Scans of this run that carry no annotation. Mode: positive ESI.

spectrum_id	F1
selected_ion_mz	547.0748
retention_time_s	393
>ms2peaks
547.0736:1.00 155.1180:0.89 375.9367:0.50
545.0753:0.46 113.0713:0.42 318.8791:0.33
377.9350:0.22 373.9386:0.22 316.8810:0.18
320.8771:0.14 156.1209:0.08 376.9401:0.07
237.9624:0.05 239.9612:0.05 319.8823:0.03
374.9434:0.03 172.1447:0.03

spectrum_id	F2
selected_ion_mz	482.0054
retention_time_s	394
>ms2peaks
478.9757:1.00 110.0714:0.84 111.0743:0.43
480.0048:0.32 482.0046:0.17 98.0610:0.04
98.0704:0.04 278.8839:0.04

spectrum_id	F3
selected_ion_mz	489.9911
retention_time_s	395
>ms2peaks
124.0871:1.00 489.9902:0.82 487.9923:0.38
110.0716:0.24 141.1136:0.21 167.0928:0.20
96.0560:0.19 97.0637:0.11 125.0900:0.08
124.0508:0.04 122.0714:0.04 278.8840:0.04

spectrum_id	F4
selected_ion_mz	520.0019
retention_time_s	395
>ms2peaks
122.0712:1.00 487.9742:0.18 489.9718:0.10
485.9763:0.08 123.0741:0.06 519.9998:0.05
488.9772:0.03

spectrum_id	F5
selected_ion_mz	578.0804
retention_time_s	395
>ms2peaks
155.1175:1.00 578.0787:0.62 113.0710:0.48
576.0808:0.30 406.9422:0.10 156.1210:0.09
404.9442:0.05 408.9399:0.04

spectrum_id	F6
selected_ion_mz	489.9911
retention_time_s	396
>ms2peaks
124.0870:1.00 489.9900:0.82 487.9919:0.38
110.0716:0.23 141.1136:0.20 167.0928:0.19
96.0561:0.19 97.0637:0.10 125.0900:0.07
278.8838:0.04 124.0506:0.04 122.0715:0.04

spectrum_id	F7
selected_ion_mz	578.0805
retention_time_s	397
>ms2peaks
155.1176:1.00 578.0785:0.61 113.0710:0.49
576.0804:0.30 156.1209:0.08 406.9420:0.08
404.9438:0.05 408.9402:0.04 255.1816:0.03

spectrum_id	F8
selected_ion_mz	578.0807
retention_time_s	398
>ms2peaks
155.1176:1.00 578.0787:0.59 113.0711:0.49
576.0809:0.30 406.9422:0.10 156.1210:0.09
408.9402:0.04 404.9436:0.04 255.1815:0.03

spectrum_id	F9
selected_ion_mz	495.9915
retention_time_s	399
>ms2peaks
492.9910:1.00 124.0871:0.40 110.0715:0.33
493.9900:0.26 125.0898:0.21 495.9928:0.13
141.1135:0.13 128.0820:0.09 167.0926:0.08
142.1163:0.08 168.0955:0.07 96.0562:0.05
111.0749:0.05 97.0625:0.04 124.0508:0.04
98.0698:0.03 95.0603:0.03

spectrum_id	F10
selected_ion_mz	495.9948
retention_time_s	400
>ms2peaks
492.9924:1.00 124.0870:0.39 110.0716:0.37
493.9934:0.30 495.9978:0.24 125.0902:0.21
141.1135:0.14 142.1160:0.08 167.0925:0.08
128.0823:0.07 168.0954:0.07 111.0746:0.06
96.0557:0.06 95.0610:0.06 98.0624:0.05
127.0981:0.05 124.0511:0.04 97.0624:0.04
294.8790:0.03 296.8777:0.03 494.4516:0.03

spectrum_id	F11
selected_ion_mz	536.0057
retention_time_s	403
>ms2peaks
138.0665:1.00 136.0873:0.88 503.9738:0.42
501.9853:0.28 122.0716:0.21 505.9753:0.18
140.0823:0.14 110.0717:0.10 94.0658:0.10
534.0170:0.09 536.0137:0.08 137.0904:0.08
504.9774:0.07 124.0875:0.07 139.0695:0.07
96.0452:0.06 125.0832:0.05 502.9881:0.05
278.8843:0.04 126.0669:0.04 153.0773:0.04
520.0018:0.04 487.9762:0.03 198.1246:0.03

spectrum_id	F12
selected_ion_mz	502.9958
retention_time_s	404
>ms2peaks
124.0871:1.00 473.9609:0.59 151.0618:0.49
138.0664:0.46 167.0932:0.43 471.9626:0.42
110.0716:0.40 125.0828:0.34 141.1138:0.33
96.0561:0.32 472.9646:0.31 470.9665:0.13
136.0872:0.12 502.9966:0.11 294.8790:0.11
278.8846:0.11 140.0824:0.11 124.0512:0.11
122.0716:0.11 318.8789:0.10 475.9598:0.09
500.4526:0.09 292.8816:0.08 97.0642:0.08
276.8853:0.08 316.8816:0.07 123.0673:0.07
194.1041:0.07

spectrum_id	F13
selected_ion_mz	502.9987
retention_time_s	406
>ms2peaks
124.0870:1.00 167.0925:0.45 136.0870:0.40
141.1133:0.39 96.0559:0.26 138.0664:0.26
151.0612:0.26 140.0820:0.26 125.0828:0.25
110.0716:0.24 473.9599:0.23 472.9663:0.18
470.9802:0.14 471.9630:0.13 294.8788:0.13
318.8791:0.10 292.8805:0.10 278.8834:0.08
503.0006:0.07 124.0505:0.06 122.0714:0.06
468.9867:0.06 194.1041:0.06 276.8853:0.06
108.0560:0.06 237.9622:0.05 316.8807:0.05
123.0662:0.05

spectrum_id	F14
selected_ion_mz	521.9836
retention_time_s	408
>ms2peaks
124.0509:1.00 122.0716:0.37 489.9562:0.26
491.9535:0.12 487.9630:0.12 125.0538:0.06
490.9591:0.05 112.0511:0.04

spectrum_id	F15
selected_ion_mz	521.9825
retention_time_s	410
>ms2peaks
124.0508:1.00 489.9558:0.25 122.0716:0.22
487.9607:0.12 491.9532:0.12 125.0537:0.06
490.9593:0.04 112.0510:0.03

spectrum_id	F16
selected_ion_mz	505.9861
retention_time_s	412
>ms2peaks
505.9869:1.00 124.0873:0.64 503.9890:0.46
140.0822:0.28 125.0830:0.27 96.0563:0.26
167.0932:0.23 151.0619:0.22 141.1139:0.16
473.9608:0.12 136.0874:0.12 110.0719:0.10
108.0563:0.09 278.8847:0.07 471.9632:0.07
294.8796:0.07 97.0636:0.06 126.0667:0.06
475.9585:0.05 138.0667:0.05 98.0610:0.05
123.0671:0.04 472.9763:0.04 276.8866:0.04
474.9644:0.04 292.8817:0.03 470.9850:0.03
112.0511:0.03

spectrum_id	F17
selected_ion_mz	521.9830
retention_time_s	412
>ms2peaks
124.0509:1.00 122.0717:0.35 489.9567:0.25
491.9544:0.12 487.9640:0.11 125.0538:0.05
490.9600:0.04 112.0510:0.03 520.0027:0.03
110.0717:0.03

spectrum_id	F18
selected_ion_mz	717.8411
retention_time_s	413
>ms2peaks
717.8422:1.00 715.8440:0.61 294.8796:0.49
378.9483:0.39 278.8850:0.30 292.8816:0.20
296.8777:0.19 376.9507:0.17 380.9466:0.14
405.9601:0.13 276.8864:0.12 280.8830:0.11
352.9690:0.07 407.9579:0.05 242.9725:0.05
240.9740:0.05 403.9612:0.05 379.9520:0.05
699.8329:0.04 226.9897:0.04 295.8841:0.03
224.9911:0.03 350.9712:0.03 218.1050:0.03
697.8344:0.03 267.9615:0.03 237.9998:0.03
318.9166:0.03

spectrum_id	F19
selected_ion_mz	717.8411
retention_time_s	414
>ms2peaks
717.8428:1.00 715.8448:0.61 294.8797:0.47
378.9488:0.39 278.8847:0.28 296.8779:0.20
292.8816:0.20 376.9511:0.17 380.9470:0.15
405.9600:0.13 276.8865:0.12 280.8828:0.11
352.9693:0.09 242.9720:0.05 403.9616:0.05
240.9739:0.05 407.9584:0.05 379.9521:0.05
699.8334:0.05 224.9919:0.04 295.8834:0.04
226.9895:0.03 318.9163:0.03 218.1057:0.03
350.9712:0.03 354.9674:0.03 697.8347:0.03
377.9542:0.03

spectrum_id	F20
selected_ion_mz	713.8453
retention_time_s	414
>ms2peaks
292.8817:1.00 294.8798:0.94 713.8469:0.85
376.9507:0.80 378.9489:0.77 276.8867:0.60
278.8847:0.59 138.0670:0.31 403.9615:0.28
405.9599:0.27 95.0611:0.25 711.0268:0.18
350.9706:0.17 240.9736:0.16 352.9691:0.14
296.8787:0.13 697.8354:0.12 224.9913:0.12
377.9541:0.10 280.8832:0.09 380.9471:0.09
379.9526:0.08 267.9610:0.07 293.8863:0.07
242.9723:0.07 712.0299:0.07 297.0254:0.07
218.1060:0.07

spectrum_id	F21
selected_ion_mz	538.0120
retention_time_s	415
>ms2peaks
140.0822:1.00 505.9863:0.77 503.9877:0.47
507.9849:0.35 125.0825:0.33 151.0618:0.21
473.9608:0.18 506.9892:0.15 138.0665:0.13
136.0873:0.13 96.0562:0.12 98.0607:0.11
504.9907:0.09 471.9626:0.09 126.0666:0.08
475.9588:0.08 141.0851:0.07 278.8842:0.07
112.0511:0.06 108.0563:0.06 508.9876:0.06
125.0584:0.05 124.0509:0.05 183.0882:0.04
276.8865:0.04 123.0673:0.04 157.1088:0.03
536.0156:0.03

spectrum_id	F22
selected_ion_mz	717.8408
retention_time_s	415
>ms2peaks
717.8414:1.00 715.8437:0.58 294.8793:0.47
378.9482:0.37 278.8844:0.28 292.8813:0.20
296.8773:0.17 376.9504:0.16 380.9464:0.14
276.8865:0.12 405.9592:0.12 280.8822:0.11
352.9687:0.07 403.9614:0.05 240.9740:0.05
379.9518:0.05 242.9720:0.05 407.9576:0.04
699.8320:0.04 295.8835:0.04 224.9918:0.03
226.9892:0.03 354.9675:0.03 350.9713:0.03
218.1056:0.03 701.8290:0.02 279.8882:0.02
714.8499:0.02

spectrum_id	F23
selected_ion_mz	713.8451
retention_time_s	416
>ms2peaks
292.8811:1.00 294.8792:1.00 713.8456:0.93
376.9503:0.84 378.9482:0.81 276.8862:0.65
278.8843:0.62 403.9613:0.27 405.9593:0.23
240.9738:0.16 352.9692:0.16 350.9714:0.16
296.8776:0.13 697.8340:0.13 224.9911:0.13
138.0666:0.12 380.9464:0.11 95.0609:0.11
377.9532:0.10 280.8823:0.09 293.8849:0.09
379.9516:0.08 711.0257:0.08 267.9612:0.08
237.9988:0.07 295.8821:0.07 218.1050:0.07
242.9720:0.06

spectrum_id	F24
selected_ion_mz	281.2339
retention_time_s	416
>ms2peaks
110.0718:1.00 281.2340:0.77 98.0718:0.06
111.0745:0.04

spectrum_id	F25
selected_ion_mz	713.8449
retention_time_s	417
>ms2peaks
292.8812:1.00 294.8793:0.93 713.8452:0.75
376.9501:0.73 378.9482:0.72 276.8862:0.61
278.8841:0.60 403.9608:0.23 405.9592:0.22
352.9681:0.16 240.9735:0.16 350.9711:0.15
296.8776:0.13 224.9913:0.11 697.8326:0.11
380.9467:0.10 377.9534:0.09 280.8829:0.08
267.9610:0.08 237.9997:0.07 293.8856:0.07
379.9514:0.07 218.1053:0.06 197.9679:0.06
225.9510:0.06 242.9712:0.06 295.8829:0.06
214.9700:0.06

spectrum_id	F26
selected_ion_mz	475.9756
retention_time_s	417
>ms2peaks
110.0717:1.00 475.9760:0.41 473.9787:0.17
111.0749:0.05 98.0717:0.04 127.0980:0.03

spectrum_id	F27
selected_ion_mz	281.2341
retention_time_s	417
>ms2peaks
110.0718:1.00 281.2337:0.80 98.0718:0.07
111.0747:0.05

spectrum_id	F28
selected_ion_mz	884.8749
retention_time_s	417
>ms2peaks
95.0611:1.00 138.0664:0.86 884.8751:0.57
112.0875:0.36 882.8772:0.34 545.9814:0.25
543.9852:0.12 264.8687:0.12 547.9803:0.11
294.8793:0.09 520.0019:0.08 446.9492:0.07
139.0702:0.06 110.0717:0.06 96.0644:0.06
262.8708:0.05 278.8853:0.05 292.8806:0.05
546.9850:0.05 438.9326:0.05 266.8669:0.04
880.8784:0.04 518.0051:0.04 122.0720:0.04
448.9481:0.04 444.9511:0.03 296.8762:0.03
82.0533:0.03

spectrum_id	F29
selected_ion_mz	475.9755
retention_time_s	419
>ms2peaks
110.0717:1.00 475.9757:0.47 473.9779:0.18
98.0720:0.05 111.0742:0.05 111.0557:0.04
127.0977:0.04 278.8847:0.03

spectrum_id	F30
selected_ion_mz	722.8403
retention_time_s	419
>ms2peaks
719.8391:1.00 720.8420:0.35 296.8771:0.35
380.9462:0.32 294.8790:0.23 280.8821:0.21
378.9483:0.20 278.8844:0.14 407.9571:0.10
722.8406:0.09 405.9592:0.06 354.9667:0.06
242.9715:0.05 381.9493:0.05 379.9506:0.05
701.8276:0.04 297.8805:0.04 718.8439:0.04
295.8823:0.04 226.9889:0.04 352.9686:0.03

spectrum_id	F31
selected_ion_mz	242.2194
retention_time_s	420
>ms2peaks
233.2139:1.00 242.2189:0.74 234.2201:0.17
226.1803:0.16 81.0703:0.07 212.1908:0.05
79.0544:0.05 208.1692:0.04 232.2068:0.04
96.0815:0.04 95.0860:0.04

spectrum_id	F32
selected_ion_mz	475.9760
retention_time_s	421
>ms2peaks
110.0715:1.00 475.9748:0.43 473.9775:0.18
111.0556:0.12 111.0743:0.05 127.0975:0.04
98.0713:0.04

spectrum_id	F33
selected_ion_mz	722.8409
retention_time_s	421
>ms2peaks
719.8380:1.00 296.8765:0.37 720.8411:0.33
380.9453:0.32 294.8788:0.23 280.8817:0.23
378.9473:0.20 278.8839:0.15 407.9562:0.10
722.8392:0.09 405.9587:0.06 354.9661:0.06
242.9709:0.05 379.9501:0.05 381.9483:0.05
701.8273:0.04 718.8434:0.04 295.8826:0.03
352.9684:0.03 297.8802:0.03 226.9884:0.03

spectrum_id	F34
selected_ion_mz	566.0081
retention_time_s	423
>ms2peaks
136.0506:1.00 168.0767:0.84 533.9809:0.52
201.0771:0.26 531.9846:0.25 535.9807:0.25
122.0716:0.19 534.9853:0.12 150.1022:0.10
110.0718:0.09 137.0532:0.08 124.0506:0.07
138.0669:0.07 121.0636:0.07 532.9877:0.07
167.0569:0.06 501.9588:0.05 536.9827:0.05
126.1029:0.05 152.0828:0.05 169.0798:0.05
503.9707:0.05

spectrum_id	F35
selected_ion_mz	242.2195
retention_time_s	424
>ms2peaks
233.2137:1.00 242.2189:0.62 234.2204:0.20
212.1902:0.05 96.0810:0.04 95.0858:0.04
81.0703:0.04 79.0548:0.03

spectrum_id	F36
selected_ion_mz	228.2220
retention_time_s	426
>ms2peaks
228.2213:1.00 207.1976:0.04

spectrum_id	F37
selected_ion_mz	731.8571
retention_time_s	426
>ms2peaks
731.8560:1.00 729.8584:0.59 294.8783:0.26
72.0812:0.26 392.9637:0.23 366.9839:0.19
278.8835:0.14 292.8810:0.11 296.8770:0.10
390.9652:0.10 394.9615:0.09 364.9855:0.08
368.9825:0.08 280.8827:0.06 276.8866:0.05
393.9673:0.03 435.9699:0.03 122.0716:0.03
728.8631:0.03 110.0716:0.03 419.9745:0.03
391.9672:0.02 336.9509:0.02 367.9846:0.02

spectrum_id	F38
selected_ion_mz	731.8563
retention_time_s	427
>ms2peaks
731.8574:1.00 729.8596:0.67 72.0816:0.27
294.8797:0.27 392.9646:0.22 366.9844:0.19
278.8848:0.14 292.8820:0.11 296.8776:0.11
390.9656:0.09 394.9630:0.09 364.9846:0.08
368.9822:0.07 276.8863:0.06 280.8826:0.06
728.8634:0.03 393.9686:0.03 419.9756:0.03
242.9726:0.03 435.9723:0.03 224.9911:0.02
295.8831:0.02 240.9749:0.02 367.9883:0.02
226.9900:0.02 727.8621:0.02

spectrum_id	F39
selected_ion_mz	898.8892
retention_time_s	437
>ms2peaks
898.8906:1.00 896.8929:0.67 221.1040:0.58
422.9378:0.56 294.8795:0.43 178.0979:0.41
195.1243:0.39 138.0665:0.33 420.9400:0.27
424.9364:0.23 292.8813:0.21 296.8779:0.21
112.0877:0.20 95.0607:0.17 248.1146:0.17
389.9171:0.16 264.1096:0.14 278.8844:0.13
894.8934:0.10 238.1303:0.10 559.9972:0.09
319.8750:0.08 166.0979:0.08 387.9185:0.08
222.1059:0.07 276.8860:0.07 151.1104:0.07
205.1082:0.07

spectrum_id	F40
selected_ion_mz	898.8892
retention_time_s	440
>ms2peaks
898.8903:1.00 896.8922:0.74 422.9383:0.61
221.1036:0.60 178.0978:0.50 294.8799:0.44
138.0666:0.40 195.1247:0.38 420.9403:0.29
292.8813:0.25 424.9363:0.25 296.8784:0.20
248.1146:0.19 389.9164:0.19 95.0612:0.19
112.0873:0.17 278.8850:0.14 559.9995:0.12
264.1101:0.12 423.9418:0.11 894.8931:0.11
238.1301:0.10 387.9190:0.10 169.1452:0.10
276.8872:0.09 166.0984:0.09 319.8751:0.09
222.1358:0.08

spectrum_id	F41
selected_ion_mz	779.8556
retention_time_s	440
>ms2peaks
120.0813:1.00 779.8574:0.49 777.8596:0.33
93.0580:0.16 121.0872:0.14 440.9637:0.13
483.9706:0.10 414.9846:0.09 467.9754:0.06
384.9508:0.06 438.9652:0.06 442.9633:0.05
412.9744:0.05 485.9691:0.04 402.0455:0.04
481.9746:0.03 441.9668:0.03 416.9837:0.03
404.0444:0.03 386.9487:0.03

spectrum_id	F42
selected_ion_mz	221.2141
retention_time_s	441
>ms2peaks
221.2141:1.00 200.1908:0.07 95.0863:0.04
169.1698:0.04 96.0820:0.04

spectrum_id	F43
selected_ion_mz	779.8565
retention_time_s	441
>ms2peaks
120.0811:1.00 779.8561:0.53 777.8582:0.32
121.0873:0.17 93.0580:0.15 440.9641:0.13
483.9699:0.10 414.9845:0.09 384.9505:0.07
485.9691:0.06 467.9753:0.06 438.9659:0.05
412.9736:0.05 442.9619:0.04 416.9822:0.04
481.9727:0.04 402.0446:0.04 465.9755:0.03
404.0431:0.03

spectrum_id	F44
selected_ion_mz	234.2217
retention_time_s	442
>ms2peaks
234.2217:1.00 84.0812:0.08

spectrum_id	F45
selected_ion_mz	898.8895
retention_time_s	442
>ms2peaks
898.8890:1.00 896.8906:0.72 221.1038:0.66
422.9380:0.61 178.0980:0.41 138.0666:0.40
195.1242:0.40 294.8788:0.40 420.9403:0.24
424.9365:0.21 112.0872:0.21 292.8809:0.20
248.1152:0.18 296.8771:0.16 389.9172:0.16
95.0613:0.16 278.8844:0.14 264.1097:0.12
222.1353:0.11 166.0985:0.10 423.9406:0.09
559.9970:0.09 205.1081:0.08 894.8939:0.08
238.1303:0.08 534.0152:0.08 895.8994:0.07
151.1101:0.06

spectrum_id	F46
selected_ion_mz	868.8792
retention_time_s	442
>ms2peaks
95.0609:1.00 138.0664:0.75 868.8782:0.66
866.8801:0.46 112.0874:0.43 529.9864:0.36
527.9886:0.17 531.9844:0.15 264.8684:0.12
294.8792:0.10 504.0070:0.09 530.9895:0.07
422.9380:0.07 96.0641:0.06 446.9494:0.06
262.8705:0.05 139.0693:0.05 278.8842:0.05
864.8830:0.05 266.8666:0.05 292.8811:0.04
502.0096:0.04 528.9910:0.04 296.8773:0.04
506.0052:0.04 82.0533:0.04 420.9405:0.03

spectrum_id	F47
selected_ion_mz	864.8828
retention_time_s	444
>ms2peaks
95.0610:1.00 138.0665:0.71 112.0874:0.38
529.9869:0.34 527.9890:0.30 864.8835:0.26
264.8689:0.10 262.8708:0.09 504.0073:0.08
294.8794:0.08 292.8812:0.07 502.0096:0.07
531.9850:0.06 422.9386:0.06 420.9404:0.06
528.9921:0.05 446.9498:0.05 444.9516:0.05
278.8848:0.04 276.8865:0.04 530.9901:0.04
96.0642:0.04 139.0698:0.03

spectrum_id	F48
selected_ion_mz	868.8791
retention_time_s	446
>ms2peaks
95.0609:1.00 868.8787:0.95 138.0664:0.79
866.8801:0.69 112.0873:0.45 529.9863:0.44
527.9883:0.20 531.9846:0.18 264.8685:0.13
294.8791:0.11 504.0074:0.10 530.9892:0.09
422.9377:0.08 864.8819:0.07 446.9490:0.07
96.0641:0.07 262.8707:0.06 278.8841:0.06
139.0696:0.05 266.8664:0.05 502.0093:0.05
292.8813:0.05 528.9914:0.05 506.0055:0.05
82.0534:0.04 865.8847:0.04 296.8772:0.04
420.9401:0.04

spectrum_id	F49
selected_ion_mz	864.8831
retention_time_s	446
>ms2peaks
95.0608:1.00 138.0662:0.71 112.0872:0.37
529.9858:0.33 527.9877:0.30 864.8818:0.29
264.8683:0.10 262.8701:0.09 504.0065:0.08
294.8790:0.08 292.8810:0.07 502.0086:0.07
531.9843:0.06 422.9377:0.06 420.9395:0.06
446.9490:0.05 528.9911:0.05 444.9504:0.05
96.0643:0.04 278.8839:0.04 530.9884:0.04
276.8860:0.04 139.0695:0.03

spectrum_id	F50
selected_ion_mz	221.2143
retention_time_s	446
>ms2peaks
221.2146:1.00 207.0328:0.09 200.1901:0.09
191.0000:0.07 96.0814:0.05 95.0860:0.05

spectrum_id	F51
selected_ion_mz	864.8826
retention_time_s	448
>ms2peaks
95.0607:1.00 138.0661:0.74 112.0871:0.42
529.9852:0.37 527.9875:0.34 864.8804:0.26
264.8680:0.11 262.8700:0.10 502.0080:0.09
504.0063:0.09 294.8786:0.09 292.8804:0.09
531.9838:0.07 422.9373:0.06 446.9483:0.06
420.9394:0.06 528.9905:0.06 444.9504:0.05
278.8838:0.05 276.8858:0.05 96.0643:0.05
530.9888:0.05 139.0694:0.04 82.0530:0.03

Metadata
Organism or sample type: Pseudoceratina (sponge)
Method: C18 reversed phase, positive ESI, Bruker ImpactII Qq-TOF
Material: frozen sponge tissue
Extract: dichloromethane-methanol (1:1)
Project: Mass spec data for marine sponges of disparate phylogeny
